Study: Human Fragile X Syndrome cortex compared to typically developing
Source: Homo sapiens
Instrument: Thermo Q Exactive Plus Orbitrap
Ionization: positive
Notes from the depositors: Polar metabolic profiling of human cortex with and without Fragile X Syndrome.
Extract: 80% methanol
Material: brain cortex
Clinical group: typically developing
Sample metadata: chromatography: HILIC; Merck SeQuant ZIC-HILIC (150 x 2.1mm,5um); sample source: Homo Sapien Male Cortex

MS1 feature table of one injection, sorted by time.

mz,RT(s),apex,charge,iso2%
81.070,118,2.1e5,-,-
530.530,118,2.1e5,-,-
314.217,118,1.9e5,-,-
161.096,118,1.8e5,-,-
201.112,118,1.7e5,-,-
240.232,118,1.6e5,-,-
163.148,118,1.3e5,-,-
187.097,118,1.2e5,-,-
371.228,118,1.2e5,-,-
227.164,118,1.1e5,-,-
199.133,118,1.1e5,-,-
177.091,118,1.0e5,-,-
153.128,118,9.4e4,-,-
327.201,120,5.5e5,-,-
223.154,120,4.6e5,-,-
216.105,120,4.3e5,-,-
450.321,120,4.3e5,1,-
234.116,120,3.9e5,-,-
208.170,120,2.2e5,-,-
578.366,120,2.0e5,-,-
193.144,120,2.0e5,-,-
297.191,120,1.5e5,-,-
351.216,120,1.2e5,-,-
259.154,120,1.2e5,-,-
124.112,120,8.6e4,-,-
337.201,120,7.9e4,-,-
295.154,120,7.3e4,-,-
253.165,121,4.9e5,-,-
534.312,121,3.1e5,-,-
187.144,121,2.0e5,-,-
249.148,121,1.9e5,-,-
306.264,121,1.6e5,-,-
185.117,121,1.6e5,-,-
233.154,121,1.5e5,-,-
342.239,121,1.2e5,-,-
213.112,121,1.2e5,-,-
353.232,121,9.8e4,-,-
338.341,121,9.4e4,-,-
288.126,121,9.3e4,-,-
155.070,121,8.5e4,-,-
756.634,121,8.4e4,-,-
230.085,121,7.0e4,-,-
212.165,122,5.5e5,-,-
274.111,122,4.8e5,-,-
121.029,122,4.6e5,-,-
132.012,122,4.5e5,-,-
466.316,122,4.3e5,-,-
271.154,122,4.0e5,-,-
430.295,122,3.8e5,-,-
138.055,122,3.6e5,-,-
267.159,122,3.4e5,-,-
202.090,122,2.9e5,-,-
448.306,122,2.5e5,-,-
256.100,122,2.5e5,-,-
191.107,122,2.4e5,-,-
253.143,122,2.4e5,-,-
594.582,122,2.3e5,-,-
948.330,122,2.3e5,-,-
251.164,122,2.1e5,-,-
271.165,122,2.1e5,-,-
265.144,122,2.0e5,-,-
312.126,122,1.9e5,-,-
256.082,122,1.9e5,-,-
163.075,122,1.9e5,-,-
151.075,122,1.8e5,-,-
330.137,122,1.7e5,-,-
197.045,122,1.7e5,-,-
332.153,122,1.6e5,-,-
230.175,122,1.5e5,-,-
454.155,122,1.5e5,-,-
151.039,122,1.4e5,-,-
276.126,122,1.4e5,-,-
583.198,122,1.4e5,-,-
257.138,122,1.3e5,-,-
314.142,122,1.3e5,-,-
281.138,122,1.1e5,-,-
304.167,122,1.1e5,-,-
184.170,122,1.0e5,-,-
299.149,122,1.0e5,-,-
145.101,122,9.9e4,-,-
349.201,122,9.6e4,-,-
247.133,122,9.4e4,-,-
372.182,122,8.6e4,-,-
223.097,122,8.0e4,-,-
152.107,122,7.9e4,-,-
237.112,122,7.3e4,-,-
212.128,122,7.2e4,-,-
263.141,124,5.7e5,-,-
209.138,124,5.2e5,-,-
208.046,124,4.9e5,-,-
167.107,124,4.5e5,-,-
341.181,124,4.3e5,-,-
256.175,124,4.3e5,-,-
166.086,124,4.3e5,-,-
245.138,124,4.0e5,-,-
133.086,124,3.8e5,-,-
177.102,124,3.7e5,-,-
95.050,124,3.7e5,-,-
89.060,124,3.7e5,-,-
199.097,124,3.5e5,-,-
